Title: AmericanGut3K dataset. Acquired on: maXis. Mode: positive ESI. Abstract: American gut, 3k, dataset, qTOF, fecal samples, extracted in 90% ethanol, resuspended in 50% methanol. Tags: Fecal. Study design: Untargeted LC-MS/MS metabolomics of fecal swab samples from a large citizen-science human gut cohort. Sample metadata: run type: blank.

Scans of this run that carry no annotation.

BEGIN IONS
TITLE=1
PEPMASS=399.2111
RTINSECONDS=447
83.0853 58
89.0579 51
100.0762 89
111.1082 45
112.1196 51
139.1177 49
142.1239 67
144.0702 49
156.1368 42
170.1517 45
183.1456 55
189.1657 47
197.1465 75
217.1131 55
217.1439 45
226.1663 45
243.2397 58
244.2518 47
252.1962 58
307.2983 45
311.2887 44
338.2590 47
339.2848 62
382.3281 45
397.2958 127
397.3311 115
397.3852 109
399.2124 999
END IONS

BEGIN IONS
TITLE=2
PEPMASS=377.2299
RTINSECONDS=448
100.0744 141
133.0999 40
156.1384 999
157.1422 117
179.0863 48
375.2713 100
375.3630 69
377.2336 119
END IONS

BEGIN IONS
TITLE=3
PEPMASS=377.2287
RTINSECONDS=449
119.0881 117
121.1046 78
123.0779 107
135.1152 85
151.0950 98
151.1493 88
156.1384 999
157.1440 88
178.0764 78
179.0900 78
184.1470 91
185.1331 68
191.1846 78
212.1577 150
227.2041 166
277.2065 81
298.1436 65
307.1910 72
325.2959 111
327.3094 68
327.3531 75
340.2701 65
359.2962 72
361.3012 94
374.3304 68
375.1778 72
375.2726 651
375.3381 101
END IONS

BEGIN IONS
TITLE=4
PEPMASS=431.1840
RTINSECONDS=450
103.0493 227
109.0647 85
149.0258 155
151.0270 93
164.9852 96
171.0139 120
178.9997 286
180.0125 88
189.0772 104
194.9939 115
195.9981 134
196.9722 85
197.0127 318
205.0820 85
213.0061 286
214.9882 224
243.0809 91
282.1073 128
283.2584 110
311.2945 240
312.3031 190
373.2608 85
409.3051 107
428.3124 174
429.1844 96
429.3004 160
429.3341 125
431.1822 999
END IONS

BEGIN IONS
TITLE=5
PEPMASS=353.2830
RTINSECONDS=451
75.0265 174
77.0052 100
79.0208 60
81.0702 58
93.0356 82
95.0160 159
99.0621 108
103.0602 44
113.0771 118
117.0729 310
125.1341 61
131.0893 143
135.0886 44
139.1477 41
145.1042 78
147.0826 64
149.0973 63
159.1244 44
313.2926 251
314.2856 76
331.3009 999
332.3055 229
335.2912 70
338.3479 67
349.3136 129
350.3136 67
351.2666 173
353.2792 110
END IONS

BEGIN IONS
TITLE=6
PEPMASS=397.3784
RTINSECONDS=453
109.0992 68
110.1071 73
121.0665 86
141.1378 288
142.1221 999
143.0692 78
143.1294 128
159.1534 502
182.0756 73
221.1329 68
243.1224 63
250.0145 110
259.1131 141
281.2997 199
282.2757 895
283.2787 225
299.1690 120
299.3063 539
309.2734 71
311.2898 97
340.1995 73
351.2609 86
353.2934 73
364.3250 78
395.2630 76
395.3042 136
395.3407 188
397.3791 920
END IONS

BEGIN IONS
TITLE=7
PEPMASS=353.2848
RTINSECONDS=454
75.0277 33
93.0354 26
95.0161 69
99.0616 45
117.0718 72
121.0686 29
131.0894 105
147.0812 42
285.0100 47
313.2926 181
331.3023 654
332.3032 91
338.3401 34
349.3101 94
351.2722 106
353.2849 999
END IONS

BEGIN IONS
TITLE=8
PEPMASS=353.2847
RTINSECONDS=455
75.0254 40
77.0058 30
83.0849 30
93.0371 43
95.0135 21
111.1169 23
117.0728 64
121.1014 22
131.0895 43
147.0845 36
285.0107 46
295.2804 22
313.2932 185
314.2958 25
331.3028 517
332.3089 64
349.3119 58
351.2682 81
353.2840 999
END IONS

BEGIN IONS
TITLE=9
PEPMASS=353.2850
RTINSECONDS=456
75.0262 54
77.0061 50
95.0161 110
111.1167 44
117.0726 143
131.0886 80
135.0855 68
147.0845 109
313.2913 307
314.2948 53
331.3019 999
332.3079 185
349.3138 91
351.2684 100
353.2874 330
END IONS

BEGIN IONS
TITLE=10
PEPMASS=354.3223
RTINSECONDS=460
75.0258 136
77.0055 248
83.0851 76
89.0444 76
93.0374 48
95.0159 124
96.0179 47
99.0617 58
103.0581 40
107.0517 48
113.0791 69
117.0737 163
121.0672 70
127.0920 48
131.0881 237
132.0879 73
135.0852 49
147.0855 147
295.2799 106
313.2929 337
314.2926 64
331.3019 999
332.3079 187
338.3439 179
349.3146 112
350.3185 51
352.2756 74
354.3188 599
END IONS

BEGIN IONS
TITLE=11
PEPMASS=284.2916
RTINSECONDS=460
83.0474 23
85.1013 34
86.0309 17
88.0757 18
95.0849 26
97.0667 19
97.1023 29
101.0626 23
113.1234 25
115.0733 19
121.1017 19
123.1135 22
125.1050 26
125.1264 19
133.1013 32
137.1313 17
143.1018 16
144.1379 40
151.1465 21
186.1550 28
210.0778 29
223.2141 28
226.2228 20
241.2591 32
242.2822 53
247.2416 22
265.2496 53
284.2954 999
END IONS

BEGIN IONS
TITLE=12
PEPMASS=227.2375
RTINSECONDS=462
83.0839 193
111.1128 276
125.1391 112
129.9524 93
200.1165 74
227.2393 999
END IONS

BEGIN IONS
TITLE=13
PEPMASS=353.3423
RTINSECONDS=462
75.0261 142
77.0048 135
93.0377 61
95.0160 154
97.0993 78
99.0607 88
107.0499 56
117.0718 162
131.0881 219
135.0831 47
145.1038 52
147.0825 48
149.0992 110
295.2791 94
313.2922 410
314.2952 80
331.3034 999
332.3049 219
338.3377 47
349.3105 127
351.2747 55
END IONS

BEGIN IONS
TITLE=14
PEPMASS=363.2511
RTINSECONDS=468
87.0476 124
99.1151 685
109.0963 155
133.1021 98
134.0050 103
135.0855 118
137.1273 118
142.0919 108
145.1028 134
149.0215 999
150.0220 113
165.1319 155
167.0314 149
169.1061 144
185.1487 129
191.1878 124
205.1926 103
214.9890 108
242.1677 139
308.3058 139
310.9005 103
315.2811 113
344.0987 139
361.1196 103
361.1460 221
361.1758 108
361.2235 144
361.3517 371
END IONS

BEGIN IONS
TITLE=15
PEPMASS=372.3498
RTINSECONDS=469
75.0272 749
85.1012 624
99.0358 607
99.0609 856
106.0844 464
111.1206 589
117.0702 999
121.0683 464
125.1306 464
127.1499 464
131.0778 500
149.0956 553
154.1629 589
167.0564 589
175.1446 785
275.2862 535
285.0081 517
303.0196 535
325.3285 821
331.3021 731
339.2946 500
347.1447 910
355.0751 999
355.3090 571
358.0626 607
369.3817 482
370.3539 803
370.4167 482
END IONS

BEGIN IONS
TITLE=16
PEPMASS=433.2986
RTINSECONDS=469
95.0888 87
98.9838 635
126.0657 81
155.0192 97
179.0016 223
180.9775 161
194.9929 256
195.9973 113
196.9766 97
197.0118 269
198.0175 166
198.9904 131
199.9879 87
210.9906 191
213.0038 281
214.0089 104
214.9904 375
216.0277 92
217.0013 85
229.0023 359
229.9991 94
232.9971 154
247.0145 136
248.9901 110
349.3520 104
430.3690 94
431.3490 244
433.2970 999
END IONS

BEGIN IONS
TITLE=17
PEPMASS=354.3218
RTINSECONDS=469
75.0262 62
77.0042 135
89.0411 51
93.0353 44
95.0156 151
97.0997 60
99.0635 64
107.0545 41
117.0724 139
127.0955 43
131.0867 166
135.0864 43
145.1031 43
147.0850 78
313.2882 271
314.2928 41
331.3026 999
332.3035 198
333.3096 71
338.3394 64
349.3114 60
354.3177 498
END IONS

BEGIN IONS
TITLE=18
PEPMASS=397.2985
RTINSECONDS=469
89.0514 49
95.0902 56
117.0730 51
121.0656 70
137.1323 49
143.0986 63
149.0463 70
179.1836 73
193.0972 46
233.1404 56
246.2001 80
247.1524 51
282.2776 61
283.2637 53
287.0368 56
296.2994 95
299.1590 51
324.2261 53
353.2741 68
354.2793 61
364.3033 58
379.1821 53
379.2872 49
379.3157 116
381.3141 49
395.2621 49
395.2917 97
397.2930 999
END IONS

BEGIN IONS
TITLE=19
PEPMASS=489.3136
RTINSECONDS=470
137.0144 34
239.1120 59
265.0619 322
266.0691 50
321.1279 303
322.1275 87
377.1871 731
378.1901 170
433.2514 827
434.2524 153
435.2719 43
473.3851 48
475.3842 35
486.3670 37
487.3689 124
489.3129 999
END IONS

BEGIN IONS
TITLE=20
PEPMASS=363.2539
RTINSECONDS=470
78.0041 46
85.0377 42
98.9877 44
99.1158 332
107.0490 62
107.0861 50
148.9904 44
149.0228 999
150.0249 143
167.0352 106
177.1638 66
195.1225 56
217.0609 62
247.1293 67
265.1402 56
331.2662 54
361.3041 74
361.3415 78
END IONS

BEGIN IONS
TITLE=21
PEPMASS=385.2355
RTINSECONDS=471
83.0823 65
131.0710 79
153.0434 89
159.0787 117
164.1394 79
176.1331 58
177.1659 227
191.1794 96
211.2014 62
247.2406 76
257.2736 58
284.1624 65
296.2853 89
321.3192 65
324.2827 113
324.3457 96
325.3189 79
326.2905 58
326.3372 58
328.2740 96
338.2992 113
338.3401 443
339.3376 292
353.2403 120
355.2164 69
369.2857 62
383.2892 312
385.2363 999
END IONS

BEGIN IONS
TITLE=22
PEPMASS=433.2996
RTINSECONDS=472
98.9839 377
178.9962 68
179.1067 69
180.0048 58
182.9903 70
195.0023 139
195.9953 119
196.9749 151
197.0132 469
198.9907 145
210.9860 126
213.0046 308
214.9840 215
216.9976 64
228.9997 231
230.0024 76
230.9849 54
232.9953 108
247.0136 88
267.0883 88
281.1087 111
282.0988 53
367.3403 64
370.2841 59
413.3374 58
431.2892 85
431.3493 130
433.2974 999
END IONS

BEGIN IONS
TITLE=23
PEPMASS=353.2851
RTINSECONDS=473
75.0273 70
77.0044 137
95.0164 140
97.1004 55
117.0744 110
127.0937 49
131.0885 116
147.0852 59
295.2843 52
313.2926 152
331.2585 48
331.3027 999
332.3057 224
338.3422 57
349.3167 98
350.3129 41
353.2835 149
END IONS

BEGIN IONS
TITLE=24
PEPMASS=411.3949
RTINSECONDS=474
81.0719 77
83.0862 58
127.1304 77
128.1066 623
141.1284 56
145.1085 98
145.1327 98
146.1262 56
146.1464 86
147.1148 70
174.1081 61
179.1813 82
213.2206 75
267.2800 70
281.2301 72
285.1776 61
309.2573 65
309.3317 355
310.3119 999
311.3101 79
312.3286 103
317.2056 89
327.3309 86
331.3014 77
367.1494 75
391.3750 77
409.3074 121
411.3973 892
END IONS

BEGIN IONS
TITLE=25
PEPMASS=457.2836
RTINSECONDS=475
75.0233 100
97.1028 84
119.1282 84
120.0936 103
151.1490 126
153.0014 116
155.0231 148
171.0145 213
171.1072 87
177.1252 93
189.1543 81
200.1008 106
213.0676 142
239.1144 90
289.0953 648
290.1042 106
313.2223 81
345.1582 435
346.1603 123
358.2468 90
401.2244 999
402.2266 400
417.2764 113
422.3555 90
440.3725 103
455.2867 93
455.3590 142
455.4303 103
END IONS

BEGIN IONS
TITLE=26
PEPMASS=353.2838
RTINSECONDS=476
75.0261 82
77.0055 93
79.0208 53
95.0158 66
117.0720 65
131.0878 112
147.0822 80
313.2931 269
314.2933 50
331.3031 999
332.3060 142
349.3137 98
353.2840 146
END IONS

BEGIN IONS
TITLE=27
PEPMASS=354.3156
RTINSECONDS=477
75.0289 85
77.0071 103
95.0187 81
117.0734 119
121.0676 41
131.0885 173
147.0843 70
148.0855 47
149.0995 54
313.2935 188
314.2967 68
331.3022 999
332.3024 198
338.3419 109
349.3105 75
354.3181 608
END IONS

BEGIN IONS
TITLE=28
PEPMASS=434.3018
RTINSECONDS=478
98.9841 478
103.0499 115
127.1452 138
151.0979 133
164.9848 199
179.0001 398
180.9802 465
182.9977 117
194.9967 268
196.9753 230
197.0094 490
198.9904 286
199.0131 186
210.9931 133
213.0076 378
214.0094 130
214.9855 473
215.9854 120
217.0040 161
223.0270 135
229.0025 659
229.9997 273
236.0573 135
247.0126 381
249.0812 125
281.1040 296
297.0985 202
434.2996 999
END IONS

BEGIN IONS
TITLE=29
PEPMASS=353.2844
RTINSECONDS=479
77.0053 80
83.0861 40
95.0152 59
117.0733 110
131.0885 136
135.0856 51
147.0801 65
295.2843 47
313.2916 250
314.2976 52
331.3030 999
332.3044 182
349.3098 103
END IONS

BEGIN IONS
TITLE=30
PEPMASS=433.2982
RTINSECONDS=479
98.9850 185
119.0872 43
138.0088 38
178.9996 139
180.9783 138
182.9936 38
194.9971 145
196.9779 69
197.0087 227
198.0092 61
198.9875 83
199.9895 68
210.9935 85
213.0064 208
214.0106 38
214.9853 120
217.0023 47
229.0022 327
247.0119 65
267.0864 65
281.1053 105
301.0957 39
302.0927 40
311.2784 41
431.2845 67
431.3581 85
431.3990 44
433.2983 999
END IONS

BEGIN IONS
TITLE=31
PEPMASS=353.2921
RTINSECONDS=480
75.0257 121
77.0075 71
93.0387 42
95.0164 142
97.1020 46
117.0729 134
131.0879 95
147.0844 79
149.1001 46
313.2928 290
331.3027 999
332.3064 192
338.3397 49
349.3151 128
350.3175 65
353.2954 432
END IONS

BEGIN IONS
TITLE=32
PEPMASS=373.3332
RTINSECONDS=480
82.0748 284
85.0417 296
85.1044 321
97.0115 321
115.0551 345
116.0565 308
140.0731 370
147.0832 432
148.0800 395
153.0946 284
183.2062 518
205.1658 407
255.2292 321
266.2659 296
268.2997 542
268.9726 296
269.2260 321
271.2372 308
283.2628 949
287.0092 395
290.2088 296
301.1683 296
326.3412 900
330.3135 345
338.2902 308
354.3327 592
355.3103 999
356.3102 419
END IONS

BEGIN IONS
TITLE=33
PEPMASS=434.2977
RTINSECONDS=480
98.9846 523
164.9860 148
179.0012 556
179.9996 117
180.1441 90
180.9807 227
182.9822 97
194.9943 410
196.9768 243
197.0109 999
198.9923 232
210.9895 108
213.0071 649
214.0081 97
214.9867 410
217.0007 346
229.0023 585
230.0066 187
230.9951 132
231.0139 115
232.9961 106
247.0123 276
248.0111 99
249.0232 117
267.0921 267
281.1094 115
283.0985 93
432.3658 115
END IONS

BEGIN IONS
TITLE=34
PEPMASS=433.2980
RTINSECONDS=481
98.9848 155
164.9848 70
171.0102 41
179.0044 100
180.0057 38
180.1362 38
180.9801 106
182.9794 43
194.9948 164
196.9730 78
197.0130 257
198.9912 172
200.9890 43
210.9884 110
213.0068 403
214.9881 132
229.0027 218
229.9996 92
232.9958 79
247.0126 173
267.0878 139
281.1077 64
351.1813 48
409.2934 43
431.3012 57
431.3282 65
431.3619 81
433.2982 999
END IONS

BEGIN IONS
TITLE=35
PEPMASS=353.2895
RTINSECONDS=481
75.0251 47
77.0066 84
79.0197 57
95.0163 97
129.0762 49
131.0890 121
145.1040 55
313.2911 303
331.3017 999
332.3051 208
338.3428 45
349.3097 63
353.2862 227
END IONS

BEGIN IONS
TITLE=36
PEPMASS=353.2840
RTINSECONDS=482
75.0257 214
77.0051 165
83.0862 80
93.0353 57
95.0165 62
99.0637 114
117.0735 267
131.0885 157
135.0839 65
147.0815 71
149.0980 70
257.2350 43
295.2802 110
313.2917 222
331.3043 999
332.3036 155
338.3564 47
349.3148 195
END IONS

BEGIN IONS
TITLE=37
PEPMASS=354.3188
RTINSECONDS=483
75.0265 160
77.0066 126
78.0040 43
93.0358 55
95.0159 122
107.0519 86
111.1184 56
114.0915 41
117.0730 226
119.0849 57
121.0683 44
121.1018 40
131.0903 117
144.0927 49
147.0830 100
163.1114 62
167.1097 61
251.2717 45
295.2906 54
313.2906 192
314.2935 166
329.2833 45
331.3024 999
332.3091 315
338.3375 148
349.3156 208
350.3144 78
354.3214 456
END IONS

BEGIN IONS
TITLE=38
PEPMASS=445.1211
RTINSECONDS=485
91.0592 180
149.0439 293
167.0545 283
195.1391 217
199.1035 112
224.0702 94
225.0417 213
226.0424 74
233.1599 155
286.0154 86
324.9901 138
331.1918 160
341.0113 106
342.9966 88
344.9915 78
359.0242 999
360.0265 515
361.0406 108
362.0242 94
387.2545 231
388.2687 88
429.0900 738
429.9741 92
430.0791 168
430.0991 168
432.0808 144
443.3284 391
445.1225 148
END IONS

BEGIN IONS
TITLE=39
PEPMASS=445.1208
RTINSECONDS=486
91.0568 109
149.0455 136
167.0527 87
207.0342 46
223.0657 102
225.0434 190
226.0441 66
233.1572 45
266.9996 49
343.0026 57
359.0287 999
360.0261 278
361.0294 105
429.0908 611
430.0904 111
431.0882 128
432.0932 40
443.2930 40
443.3373 114
445.1220 79
END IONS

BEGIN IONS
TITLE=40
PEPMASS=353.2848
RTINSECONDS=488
75.0280 85
77.0056 111
85.1019 81
93.0378 84
95.0139 96
97.1019 42
99.0604 82
109.1011 48
117.0729 128
131.0872 100
147.0846 163
285.0126 51
313.2895 285
314.2911 109
329.2826 67
331.3018 999
332.3077 199
338.3446 149
349.3104 130
353.2845 710
END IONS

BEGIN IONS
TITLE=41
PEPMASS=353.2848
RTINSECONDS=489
75.0251 59
77.0047 91
93.0368 41
103.0558 44
107.0500 64
113.0792 81
117.0736 229
131.0890 132
135.0834 60
137.1320 42
147.0837 54
313.2930 144
314.2935 85
331.3029 999
332.3053 252
336.3276 54
338.3436 47
349.3106 75
350.3170 48
351.2188 45
353.2846 709
END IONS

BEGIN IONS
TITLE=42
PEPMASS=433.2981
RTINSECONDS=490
98.9845 87
164.9854 99
167.0715 37
180.9834 82
182.9939 46
194.9948 159
196.0003 67
196.9738 70
197.0097 178
198.0168 61
198.9928 92
210.9897 93
213.0053 242
214.0059 43
214.9846 145
217.0018 77
229.0016 232
230.0031 65
231.0087 44
232.9967 65
247.0080 72
267.0886 76
281.1059 98
283.0874 59
311.2959 49
431.3467 43
431.3737 34
433.2982 999
END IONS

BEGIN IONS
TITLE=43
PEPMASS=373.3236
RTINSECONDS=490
77.0060 30
91.0568 18
95.0165 29
99.0627 18
100.0559 23
103.0582 21
129.0563 19
131.0839 26
138.0270 19
147.0750 18
153.1034 19
167.0538 18
227.0188 20
234.1033 20
239.2338 24
241.1934 19
249.9904 19
285.0103 52
311.2699 23
312.3069 30
330.3153 32
331.2952 25
354.3160 38
355.0652 59
355.3147 57
357.0824 19
371.2448 33
373.3241 999
END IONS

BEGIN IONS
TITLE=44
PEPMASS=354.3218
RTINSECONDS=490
75.0263 79
95.0157 108
117.0730 99
131.0882 83
147.0846 46
313.2945 192
314.2903 50
331.3016 999
332.3021 166
338.3437 62
349.3135 84
354.3174 419
END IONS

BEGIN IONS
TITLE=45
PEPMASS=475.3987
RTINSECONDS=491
89.0609 190
116.9947 190
117.0912 214
137.0079 620
153.0067 179
154.0042 124
155.0207 382
171.0144 999
173.0109 114
204.0836 117
216.9868 165
227.2357 121
229.0018 241
236.0674 121
239.1058 183
267.1820 117
285.1042 155
311.2940 141
363.1697 255
392.3149 145
433.2997 927
434.3065 121
458.3157 124
461.2905 127
473.2849 196
473.3496 148
473.3845 183
475.4026 617
END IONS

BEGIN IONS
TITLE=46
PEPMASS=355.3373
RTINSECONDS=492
75.0253 183
77.0049 146
79.0197 47
95.0159 97
101.0435 44
111.1164 41
117.0716 98
118.0723 44
131.0883 165
135.0810 56
147.0851 54
313.2919 269
331.3028 999
332.3045 298
333.3037 48
338.3406 131
339.3459 45
349.3182 153
353.2817 81
END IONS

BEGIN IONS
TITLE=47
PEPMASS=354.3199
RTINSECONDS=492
75.0260 173
77.0050 127
95.0151 132
97.1008 46
117.0723 84
129.0730 62
131.0884 182
135.0813 41
147.0847 84
295.2787 41
313.2928 403
314.2978 54
331.3043 999
332.3062 239
333.2944 56
338.3414 196
349.3115 137
354.3177 707
END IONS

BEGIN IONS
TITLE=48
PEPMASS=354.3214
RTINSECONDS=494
117.0728 91
131.0881 59
147.0829 75
313.2939 231
331.3033 999
332.3047 254
338.3370 43
349.3127 62
354.3177 405
END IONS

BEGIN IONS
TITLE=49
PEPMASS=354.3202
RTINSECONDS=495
75.0254 40
77.0049 120
95.0161 153
99.0627 64
113.0782 54
117.0731 143
131.0882 117
135.0846 41
147.0835 115
313.2925 296
314.2938 69
331.3029 999
332.3055 247
338.3423 44
349.3139 129
354.3199 495
END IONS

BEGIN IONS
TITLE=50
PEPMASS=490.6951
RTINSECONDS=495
86.1075 88
87.0439 94
99.0801 170
115.0745 247
117.0901 999
121.0112 94
133.0852 197
137.0098 170
171.0137 238
175.1309 361
177.1122 132
199.1273 103
204.1541 103
205.1518 88
214.1634 129
233.1777 341
239.1149 135
252.2012 97
296.2390 88
297.0545 88
309.2243 188
451.3805 97
472.3870 97
473.3953 232
474.3894 226
475.4117 100
488.3370 482
488.8372 441
END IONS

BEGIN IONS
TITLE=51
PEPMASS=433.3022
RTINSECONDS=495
98.9837 67
164.9864 76
180.9790 176
182.9953 56
194.9965 206
196.9736 121
197.0119 291
198.0128 56
198.9917 209
199.9886 47
210.9915 132
211.9949 49
213.0047 335
214.0071 78
214.9866 214
229.0007 228
230.0036 103
231.0144 43
232.9946 59
247.0103 176
265.0728 44
267.0920 59
281.1039 142
283.0838 44
284.0831 44
297.0938 41
431.3352 67
433.2993 999
END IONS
